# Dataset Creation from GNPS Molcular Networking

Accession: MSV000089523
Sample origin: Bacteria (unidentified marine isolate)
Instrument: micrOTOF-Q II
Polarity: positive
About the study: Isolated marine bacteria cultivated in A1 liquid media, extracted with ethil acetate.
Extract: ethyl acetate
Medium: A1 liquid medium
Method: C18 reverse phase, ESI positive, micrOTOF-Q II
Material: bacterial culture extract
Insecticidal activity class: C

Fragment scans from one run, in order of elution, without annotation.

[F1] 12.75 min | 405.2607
**MODERATE (10–50 %)** 91.0469 107.0832 130.0642 291.1613 293.1853 297.1165 303.1348 333.2194 344.1037 370.2446 387.2530 388.2635
**MAJOR (> 50 %)** 105.0650 369.2381

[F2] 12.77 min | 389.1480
**MINOR (≤ 10 %)** 105.0537 129.0566 133.0516 134.0562 155.0594 161.0428 259.0778 260.0949 261.1032 277.0941 285.0986 387.1477
**MODERATE (10–50 %)** 279.1071
**MAJOR (> 50 %)** 278.1047

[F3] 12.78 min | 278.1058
**MODERATE (10–50 %)** 97.0613 103.0457 139.0462 160.0365 261.1255 276.0952
**MAJOR (> 50 %)** 107.0835 120.0926 121.0681 122.0911 126.0349 260.0793 263.1698 278.1045

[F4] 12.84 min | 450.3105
**MINOR (≤ 10 %)** 98.0927 99.0864 111.0755 269.0909 304.1018 362.1200 416.3515 420.1413 432.2200 434.1411 448.2995
**MODERATE (10–50 %)** 415.3419
**MAJOR (> 50 %)** 414.3347 450.3068

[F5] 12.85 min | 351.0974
**MODERATE (10–50 %)** 91.0488 105.0822 108.0648 109.0580 119.0799 280.1600 293.1144 295.1906 322.2122 333.1066 334.0811
**MAJOR (> 50 %)** 335.1919 349.0790 349.1969

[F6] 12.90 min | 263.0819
**MODERATE (10–50 %)** 97.0955 99.0359 105.0520 106.0672 109.0668 115.0575 120.0519 121.0920 128.0548 129.0656
**MAJOR (> 50 %)** 91.0515 140.0553 226.0985 245.0672

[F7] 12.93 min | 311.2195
**MODERATE (10–50 %)** 98.0595 121.0971 131.0861 293.1205
**MAJOR (> 50 %)** 91.0487 100.0763 105.0473 108.0834 117.0550 118.0643 132.0480 146.0597 275.2344 309.1840

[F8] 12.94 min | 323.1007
**MINOR (≤ 10 %)** 91.0518 115.0499 117.0454 120.0570 124.0773 128.0418 141.0539 142.0667 287.0839 289.1195 304.1913 307.0931
**MODERATE (10–50 %)** 306.0989
**MAJOR (> 50 %)** 305.0921

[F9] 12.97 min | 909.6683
**MINOR (≤ 10 %)** 401.3506
**MODERATE (10–50 %)** 400.3470
**MAJOR (> 50 %)** 398.3407 399.3434

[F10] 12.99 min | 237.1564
**MODERATE (10–50 %)** 93.0459 95.0727 101.0553 109.0709 117.0534 120.0801 121.0716 125.0757 129.0520 133.0749 135.0875 191.1477
**MAJOR (> 50 %)** 107.0551 108.0716

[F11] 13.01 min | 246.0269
**MINOR (≤ 10 %)** 120.0633
**MODERATE (10–50 %)** 95.9923 102.0301 103.0561 104.0436 105.0254 129.0479 132.0342 145.0186 146.0082 156.0430 172.0533 228.0105
**MAJOR (> 50 %)** 128.0503

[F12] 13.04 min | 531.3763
**MINOR (≤ 10 %)** 120.0450 275.0927 335.2198 396.1424 511.3470
**MODERATE (10–50 %)** 110.0568 477.3367 496.3540 497.2302 497.3548 513.3694 528.3283 529.3326
**MAJOR (> 50 %)** 495.3555

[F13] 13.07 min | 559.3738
**MINOR (≤ 10 %)** 134.0551 136.0689 152.0677 269.1835 276.0931 325.1816 335.2397 380.3197 505.3502 523.3679 541.3466 542.3664 557.2537
**MAJOR (> 50 %)** 559.3710

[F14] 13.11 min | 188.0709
**MINOR (≤ 10 %)** 89.0317 105.0567 115.0520 133.0545 145.0474 146.0580 160.0779 188.0745
**MODERATE (10–50 %)** 103.0466 117.0542 128.0487 129.0524 130.0600
**MAJOR (> 50 %)** 102.0437

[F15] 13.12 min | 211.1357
**MODERATE (10–50 %)** 97.0046 97.0621 104.0488 106.0636 108.0801 109.0696 119.1032 121.0039 121.1048 126.0392 129.0809
**MAJOR (> 50 %)** 105.0398 115.0533 132.0437

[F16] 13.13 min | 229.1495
**MODERATE (10–50 %)** 105.0112 107.0577 117.0668 118.0773 122.0730 133.0919 142.0662
**MAJOR (> 50 %)** 91.0489 95.0484 97.0611 105.0698 114.0904 121.0881 128.0552

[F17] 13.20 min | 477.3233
**MINOR (≤ 10 %)** 109.1009 133.0938 277.2071 278.1115 286.1366 289.1221 293.2000 296.2250 313.2117 443.2514 458.2082
**MODERATE (10–50 %)** 295.2159 475.2909
**MAJOR (> 50 %)** 477.3222

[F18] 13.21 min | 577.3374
**MINOR (≤ 10 %)** 123.0757 124.0908 277.2130 284.1381 303.1095 333.1553 393.1432 520.3849 559.3268 560.1885
**MODERATE (10–50 %)** 110.0674 283.1198 575.3400
**MAJOR (> 50 %)** 577.3374

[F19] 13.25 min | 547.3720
**MODERATE (10–50 %)** 330.1615 412.1496 469.3553 494.3389 497.1617 512.3528 513.3515 527.1727 528.2794 529.3582 544.3257 545.1339 545.3585
**MAJOR (> 50 %)** 511.3544

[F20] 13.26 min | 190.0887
**MINOR (≤ 10 %)** 130.8731 140.9289
**MODERATE (10–50 %)** 51.9221 91.0477 105.0633 105.9621 116.0454 128.0534 129.0360 146.0556 155.0789
**MAJOR (> 50 %)** 102.0424 103.0504 130.0612

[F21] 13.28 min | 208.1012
**MINOR (≤ 10 %)** 106.0620 115.0536 120.0483 143.0697 146.0846 154.0652
**MODERATE (10–50 %)** 102.0458 103.0518 104.0505 128.0470 129.0533 131.0695 172.0768
**MAJOR (> 50 %)** 130.0633

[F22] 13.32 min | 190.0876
**MODERATE (10–50 %)** 93.0381 101.0356 102.0533 105.0601 107.0882 115.0626 119.0498 129.0550 130.0701 131.0896 145.0701
**MAJOR (> 50 %)** 103.0458 128.0655 172.0744

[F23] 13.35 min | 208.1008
**MINOR (≤ 10 %)** 91.0432 116.0507 172.0810
**MODERATE (10–50 %)** 102.0466 104.0487 115.0500 120.0415 128.0492 129.0471 131.0669 144.0717 146.0782
**MAJOR (> 50 %)** 103.0512 130.0639

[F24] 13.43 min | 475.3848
**MINOR (≤ 10 %)** 91.0492 95.0781 105.0701 107.0807 109.1055 133.0828 296.2288 437.3315 460.3959 473.3141
**MODERATE (10–50 %)** 277.2178 459.3925
**MAJOR (> 50 %)** 295.2251 475.3855

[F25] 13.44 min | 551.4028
**MINOR (≤ 10 %)** 98.0928 291.0949 499.3851 502.3141 532.3374
**MODERATE (10–50 %)** 102.0843 337.2506 498.3805 504.5355 515.3782 533.3987 534.3942 549.3361
**MAJOR (> 50 %)** 497.3782

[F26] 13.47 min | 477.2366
**MINOR (≤ 10 %)** 105.0656 106.0511 109.1026 278.2119 444.2659 457.3793 459.3859 475.1588
**MODERATE (10–50 %)** 277.2115 295.2248 296.2316 431.2355
**MAJOR (> 50 %)** 475.3879 477.2345

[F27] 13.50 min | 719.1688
**MINOR (≤ 10 %)** 287.0856 293.2000 349.1966 542.1551 602.1409
**MODERATE (10–50 %)** 316.1291 351.2256 400.3552 401.3607 601.1289 660.1666 662.1542 717.3207
**MAJOR (> 50 %)** 719.1678

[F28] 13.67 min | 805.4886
**MINOR (≤ 10 %)** 147.0816 321.2212 331.2056 332.2103 349.2177 350.2159 369.2330 385.2327 386.2407 405.2582
**MODERATE (10–50 %)** 368.2284 403.2483 404.2521
**MAJOR (> 50 %)** 367.2256

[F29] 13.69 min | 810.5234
**MINOR (≤ 10 %)** 349.2087 350.2057 353.2346 371.2647 385.2336 386.2356 405.2513 407.2886
**MODERATE (10–50 %)** 368.2292 369.2321 389.2679 403.2428 404.2480
**MAJOR (> 50 %)** 367.2250

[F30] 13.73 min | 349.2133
**MINOR (≤ 10 %)** 95.0813 113.0913 276.1970 312.2118 331.1966 347.2018
**MODERATE (10–50 %)** 105.0716 107.0852 109.1047 278.2217 294.2154 296.2263
**MAJOR (> 50 %)** 277.2155 295.2228

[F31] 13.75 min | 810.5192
**MINOR (≤ 10 %)** 280.1237 369.2439 372.2463 373.2629 385.2316 393.1841 412.3034 414.3285 794.3109
**MODERATE (10–50 %)** 349.2050 368.2213 403.2495 404.2487
**MAJOR (> 50 %)** 367.2277

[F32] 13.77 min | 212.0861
**MINOR (≤ 10 %)** 86.0939 97.0692 116.0471 130.0691 132.0531 136.0970 166.0564 167.0622 169.0577
**MODERATE (10–50 %)** 113.0398 114.0461 115.0508 141.0502
**MAJOR (> 50 %)** 140.0471

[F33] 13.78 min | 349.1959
**MINOR (≤ 10 %)** 105.0842 106.0779 107.0878 109.0623 263.1583 276.2034 277.2158 287.0983 294.2142 295.2211 314.1777 334.1081 334.2216
**MAJOR (> 50 %)** 349.1971

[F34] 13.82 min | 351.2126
**MINOR (≤ 10 %)** 106.0756 121.0232 129.0600 141.1170 151.0883 281.1686 289.1804 299.1290 311.0695 333.1000 333.2256 334.2038
**MODERATE (10–50 %)** 349.1964
**MAJOR (> 50 %)** 351.2135

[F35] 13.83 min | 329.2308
**MODERATE (10–50 %)** 91.0482 93.0667 95.0837 99.0355 100.0715 107.0799 119.0867 121.0976 276.1906 277.2156 293.2115 294.2099
**MAJOR (> 50 %)** 105.0674 275.2009

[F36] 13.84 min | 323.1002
**MINOR (≤ 10 %)** 104.0487 105.0578 115.0530 117.0630 132.0465 140.0543 141.0565 142.0565 262.0828 287.0793 289.1958
**MODERATE (10–50 %)** 306.0944
**MAJOR (> 50 %)** 305.0944 323.1036

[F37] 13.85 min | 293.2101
**MODERATE (10–50 %)** 91.0499 96.0307 128.0469 129.0622 155.0631 159.1192 251.1121 273.0851 274.1409 276.0936
**MAJOR (> 50 %)** 95.0813 105.0723 275.2045 291.2424

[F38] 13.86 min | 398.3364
**MINOR (≤ 10 %)** 99.0946 105.0675 107.0833 126.1252 396.3190
**MODERATE (10–50 %)** 98.0928
**MAJOR (> 50 %)** 398.3411

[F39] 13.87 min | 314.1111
**MINOR (≤ 10 %)** 91.0432 252.1127 257.1100 258.1252 278.1118 284.0949 286.1621
**MODERATE (10–50 %)** 140.0487 167.0606 269.1094 296.1039 297.1025
**MAJOR (> 50 %)** 268.1054 314.1118

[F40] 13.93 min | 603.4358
**MINOR (≤ 10 %)** 107.0776 120.0454 270.0830 298.1147 305.0959 351.1261 351.2123 362.0971 415.1539 446.3223 585.4145 587.3925
**MODERATE (10–50 %)** 601.1934
**MAJOR (> 50 %)** 603.4329

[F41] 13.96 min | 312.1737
**MINOR (≤ 10 %)** 111.0765
**MODERATE (10–50 %)** 91.0487 105.0697 107.0755 108.0792 140.0493 185.0736 267.1280 268.1039 275.2022 277.2107 293.2083 295.2079
**MAJOR (> 50 %)** 266.1272

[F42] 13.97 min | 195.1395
**MODERATE (10–50 %)** 91.0596 94.8748 95.0787 104.0581 105.0868 108.0596 109.0968 121.0054 133.0934 135.0408
**MAJOR (> 50 %)** 97.0595 105.0388 107.0467 122.0604

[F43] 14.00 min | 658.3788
**MINOR (≤ 10 %)** 266.1357 277.0955 320.1758 332.1629 339.1123 349.1884 353.2142 624.2804
**MODERATE (10–50 %)** 136.0580 293.2098 312.1277 351.2111 656.3914
**MAJOR (> 50 %)** 658.3734

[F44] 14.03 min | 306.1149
**MINOR (≤ 10 %)** 97.0027 105.0725 113.0359 117.0722 146.0544 288.1934 289.1026 304.1811
**MODERATE (10–50 %)** 98.0059 103.0529 127.0379
**MAJOR (> 50 %)** 99.0243 126.0344 306.1123

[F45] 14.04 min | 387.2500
**MODERATE (10–50 %)** 100.0690 105.0660 117.0691 309.2160 317.2152 321.9539 325.1446 333.2215 335.2133 369.1121 371.2548 385.1259
**MAJOR (> 50 %)** 351.2285 353.2330

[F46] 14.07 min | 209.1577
**MODERATE (10–50 %)** 93.0654 95.0783 97.0284 103.0504 105.0654 109.0932 115.0550 117.0686 119.0841 121.0898 123.1144 135.0818
**MAJOR (> 50 %)** 91.0490 107.0826

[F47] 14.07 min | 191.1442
**MODERATE (10–50 %)** 94.0743 95.0512 103.0522 105.0714 105.9809 107.0568 111.0655 115.0532 119.0962 120.0459 129.0688 131.0734 142.0717
**MAJOR (> 50 %)** 91.0488

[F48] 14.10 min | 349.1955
**MINOR (≤ 10 %)** 91.0522 105.0662 107.0842 109.1013 119.0857 135.1133 259.2003 267.2225 277.2151 278.2181 294.2157 295.2267 333.1935
**MAJOR (> 50 %)** 349.1964

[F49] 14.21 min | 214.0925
**MINOR (≤ 10 %)** 91.0556 97.0091 112.0181 114.0282 127.0396 128.0356 214.0917
**MODERATE (10–50 %)** 99.0216 113.0283
**MAJOR (> 50 %)** 126.0353

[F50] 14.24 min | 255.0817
**MODERATE (10–50 %)** 113.0326 127.0499 129.0553 130.0660 140.0522 142.0542 145.0675 153.0573 181.0860 209.0722 227.0814
**MAJOR (> 50 %)** 128.0514 154.0649 155.0654

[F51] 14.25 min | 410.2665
**MODERATE (10–50 %)** 335.2350 373.2116
**MAJOR (> 50 %)** 259.0963 277.0914 278.1046 318.2466 330.1921 337.2453 372.2718 377.2781 391.2243 393.1391 394.2897 408.2596

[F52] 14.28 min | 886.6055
**MODERATE (10–50 %)** 335.2355 337.2533 370.2692 413.2844 430.2961 431.2944 482.3291 483.3374 484.3476 871.5941 872.6046
**MAJOR (> 50 %)** 412.2822 466.3134 467.3169

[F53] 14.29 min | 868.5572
**MINOR (≤ 10 %)** 319.2398 335.2333 338.2529 428.2763 449.3105 465.2998
**MODERATE (10–50 %)** 337.2517 412.2838 413.2877 430.2920 448.3037 464.3060 467.3157
**MAJOR (> 50 %)** 466.3142

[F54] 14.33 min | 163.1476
**MODERATE (10–50 %)** 93.0641 95.0749 102.0396 107.0873 109.0935 121.0983 122.1004 141.1174
**MAJOR (> 50 %)** 91.0517 103.0517 105.0692

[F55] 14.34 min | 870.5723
**MINOR (≤ 10 %)** 432.3054
**MODERATE (10–50 %)** 319.2353 337.2515 338.2528 413.2843 414.2956 430.2938 431.2986 448.3048 449.3053 468.3164
**MAJOR (> 50 %)** 412.2846 466.3141 467.3172

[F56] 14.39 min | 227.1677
**MINOR (≤ 10 %)** 115.0514
**MODERATE (10–50 %)** 91.0486 93.0657 95.0778 97.0240 97.0965 105.0682 109.0952 121.0866 123.1153 125.0573 131.0829 135.1044
**MAJOR (> 50 %)** 107.0815

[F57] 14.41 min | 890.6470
**MODERATE (10–50 %)** 337.2585 355.2780 414.2939 430.3007 431.2895 484.3448
**MAJOR (> 50 %)** 338.2556 412.2854 413.2871 466.3115 467.3181 488.2946 874.6153 875.6277

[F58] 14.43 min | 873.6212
**MODERATE (10–50 %)** 338.2600 339.2559 354.2866 412.2873 414.2903 431.3014 448.2989 449.3081 450.3000
**MAJOR (> 50 %)** 408.3046 413.2796 466.3174 467.3201 468.3122

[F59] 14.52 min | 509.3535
**MINOR (≤ 10 %)** 104.0698 105.0702 119.0818 336.2349 353.2437
**MODERATE (10–50 %)** 335.2368 439.3034 457.3143 475.3164 493.3401
**MAJOR (> 50 %)** 438.2973 456.3107 474.3203 492.3314

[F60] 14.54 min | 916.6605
**MODERATE (10–50 %)** 335.2176 412.2822 438.2996 439.2914 456.3162 457.3127 466.3199 472.2978 475.3234 493.3343 494.3380 509.3629 514.3089
**MAJOR (> 50 %)** 492.3261

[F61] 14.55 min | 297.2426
**MODERATE (10–50 %)** 91.0485 123.0519 256.1310
**MAJOR (> 50 %)** 86.0888 101.0548 105.0686 108.0874 116.0576 121.1006 131.0504 277.2083 279.1420 281.1200 284.0587

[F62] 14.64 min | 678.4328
**MINOR (≤ 10 %)** 98.0915 99.0941 278.1150 349.1937 350.1956 351.2187 353.2214 355.2412 373.2581 542.3636 663.4424 676.2830 676.4172
**MAJOR (> 50 %)** 678.4325

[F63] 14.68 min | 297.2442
**MODERATE (10–50 %)** 95.0700 101.0536 103.0547 106.0574 108.0167 123.1315 140.0551 146.0545 167.0659 263.1358
**MAJOR (> 50 %)** 91.0459 279.2274 280.1088 281.0938

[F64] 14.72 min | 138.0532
**MODERATE (10–50 %)** 57.7888
**MAJOR (> 50 %)** 120.0390

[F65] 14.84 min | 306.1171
**MODERATE (10–50 %)** 91.0539 97.0030 100.0259 104.0476 105.0370 106.0653 107.0874 119.0788 286.1035 287.1144 291.1824
**MAJOR (> 50 %)** 99.0234 152.0549 306.1125

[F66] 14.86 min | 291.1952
**MODERATE (10–50 %)** 95.0115 103.0462 115.0462 116.0603 118.0714 119.0863 120.0824 289.2373
**MAJOR (> 50 %)** 99.0365 105.0627 121.0702 273.1753 274.0779 289.1182

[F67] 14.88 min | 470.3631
**MINOR (≤ 10 %)** 98.0915 100.0762 285.1167 295.2263 315.2083 333.2163 398.3374 437.1560 454.2819
**MODERATE (10–50 %)** 313.2437 381.3323 468.2721
**MAJOR (> 50 %)** 380.3271 470.3587

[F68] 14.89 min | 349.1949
**MINOR (≤ 10 %)** 101.0577 105.0650 132.0428 269.1860 277.2159 287.1025 290.1033 291.1240 294.2025 295.2168 315.0873 333.0898 347.1852
**MAJOR (> 50 %)** 349.1977

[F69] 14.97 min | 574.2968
**MINOR (≤ 10 %)** 105.0606 262.0695 276.0813 277.0870 278.0981 291.1013 458.2129 538.2809 544.3418 556.2826 557.2841 571.3829 572.3504
**MAJOR (> 50 %)** 574.2968

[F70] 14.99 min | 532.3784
**MINOR (≤ 10 %)** 98.0909 383.3093 398.3425 479.3636 499.3824 511.3437 512.3549 517.3931 530.3438
**MODERATE (10–50 %)** 382.3113 397.3286 481.3810
**MAJOR (> 50 %)** 396.3226 532.3762

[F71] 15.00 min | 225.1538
**MODERATE (10–50 %)** 93.0697 95.0774 97.0616 103.0506 106.0746 109.0670 111.0456 115.0532 117.0685 119.0826 133.0624
**MAJOR (> 50 %)** 91.0494 105.0694 107.0771

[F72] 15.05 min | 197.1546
**MINOR (≤ 10 %)** 47.9510
**MODERATE (10–50 %)** 97.0615 105.0298 105.8764 107.0839 108.0916 110.1166 133.0975 143.0407
**MAJOR (> 50 %)** 91.0500 94.0710 109.0655 119.0864

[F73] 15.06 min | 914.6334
**MINOR (≤ 10 %)** 100.0751 337.2513 338.2535 472.3267 490.3490 491.3641 511.3696
**MODERATE (10–50 %)** 454.3282 455.3323 456.3383 473.3365
**MAJOR (> 50 %)** 508.3626 509.3652 510.3668

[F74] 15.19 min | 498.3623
**MINOR (≤ 10 %)** 363.0905 427.2984 444.3117 463.3038
**MODERATE (10–50 %)** 95.0836 281.1492 308.1420 327.1986 426.2988 445.2928 481.3337 482.3416 496.2547
**MAJOR (> 50 %)** 280.1463

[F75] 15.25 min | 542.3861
**MINOR (≤ 10 %)** 287.2274 525.1395 527.3470 539.3724
**MODERATE (10–50 %)** 95.0798 120.0395 309.2008 371.2293 372.2184 481.3333 507.3536 526.3608 542.3854
**MAJOR (> 50 %)** 525.3603

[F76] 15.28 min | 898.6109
**MAJOR (> 50 %)** 129.0977 308.1395 337.2464 451.7034 480.3225 490.9525 496.2418 497.2205 500.1595 556.3553 568.1812 568.3375 569.1906 883.2126

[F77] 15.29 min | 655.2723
**MINOR (≤ 10 %)** 130.0438 523.2271 524.2175 536.2332 537.2474 538.2592 581.2410 582.1976 597.2854 598.2571 652.3611 653.2649
**MODERATE (10–50 %)** 596.2591
**MAJOR (> 50 %)** 655.2744

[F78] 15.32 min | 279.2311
**MAJOR (> 50 %)** 93.0638 94.0690 95.0898 97.0592 98.0033 103.0633 104.0500 105.0634 109.1000 113.0588 115.0563 132.0375 150.0952 263.0728

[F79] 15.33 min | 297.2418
**MODERATE (10–50 %)** 121.0923 122.0316 133.0979 172.0891 252.2424 261.2344 280.1286 280.3133 281.0504 281.1331 281.2624
**MAJOR (> 50 %)** 91.0495 105.0683 117.0682

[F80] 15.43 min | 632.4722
**MODERATE (10–50 %)** 270.1560 284.0966 305.1689 307.1968 323.1812 365.2457 481.3395 595.4066 596.4025 614.4283 616.4240
**MAJOR (> 50 %)** 613.4160 615.4296 630.4365

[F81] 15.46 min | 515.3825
**MINOR (≤ 10 %)** 105.0706 128.1044 145.1277 335.2363 353.2515 479.3621 480.3620 499.3797
**MODERATE (10–50 %)** 498.3766 515.3832
**MAJOR (> 50 %)** 497.3730

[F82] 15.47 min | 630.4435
**MINOR (≤ 10 %)** 95.0780 133.0858 353.2208 411.3046 421.2998 459.2928 525.3554 616.4116
**MODERATE (10–50 %)** 307.2120 595.3957 614.4233 615.4141
**MAJOR (> 50 %)** 613.4131 630.4438

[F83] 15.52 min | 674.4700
**MINOR (≤ 10 %)** 309.1986 310.0930 347.1875 349.1995 352.1467 503.2997 521.1676 639.4365 659.4467 671.2645
**MODERATE (10–50 %)** 351.2172 657.4372 658.4455
**MAJOR (> 50 %)** 674.4724

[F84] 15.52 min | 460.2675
**MINOR (≤ 10 %)** 91.0470 105.0648 266.1216 280.2156 286.1930 292.1977 294.1467 408.3278 443.2638 444.2510 458.1755 458.3090
**MODERATE (10–50 %)** 442.2547
**MAJOR (> 50 %)** 460.2693

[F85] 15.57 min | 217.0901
**MINOR (≤ 10 %)** 123.1101 124.1171 127.0520
**MODERATE (10–50 %)** 91.0462 92.0577 103.0524 105.0328 107.0449 111.0451 116.0660 129.0659 141.0732
**MAJOR (> 50 %)** 115.0555 128.0655

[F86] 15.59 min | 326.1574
**MODERATE (10–50 %)** 100.0816 103.0543 105.0676 111.0907 132.0931 185.0769 269.0772 273.1907 279.1707 281.1230 291.2014 309.1905 324.2450
**MAJOR (> 50 %)** 280.1454

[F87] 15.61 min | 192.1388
**MINOR (≤ 10 %)** 92.0627 93.0624 100.0745 105.0569 107.9636 117.0630 118.9542 121.0677 129.9475 171.7948
**MODERATE (10–50 %)** 91.0516 118.0613 120.0491
**MAJOR (> 50 %)** 119.0468

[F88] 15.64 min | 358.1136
**MINOR (≤ 10 %)** 95.0834 108.0530 140.0500 305.2263 340.2251 341.2320 343.1899 356.1947
**MODERATE (10–50 %)** 91.0432 120.0804 289.1935 341.1288 342.1690
**MAJOR (> 50 %)** 340.1052

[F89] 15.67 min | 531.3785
**MINOR (≤ 10 %)** 105.0647 107.0811 453.3385 454.3350 471.3554 472.3684 489.3641 495.3555 515.3754 529.3153
**MODERATE (10–50 %)** 102.0867 514.3666
**MAJOR (> 50 %)** 513.3671 531.3806

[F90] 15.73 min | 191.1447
**MINOR (≤ 10 %)** 95.0769 96.0905 97.0602 105.0665 109.0600 116.0507 121.1003 128.0632
**MODERATE (10–50 %)** 92.0530 107.0789 115.0530 120.0502
**MAJOR (> 50 %)** 91.0514 119.0476

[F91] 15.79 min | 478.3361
**MINOR (≤ 10 %)** 107.0849 353.2463 354.2491 460.3201
**MODERATE (10–50 %)** 317.2275 336.2426 337.2534 424.2865 425.2912 426.3009 442.3064 443.3181 444.3112
**MAJOR (> 50 %)** 335.2374
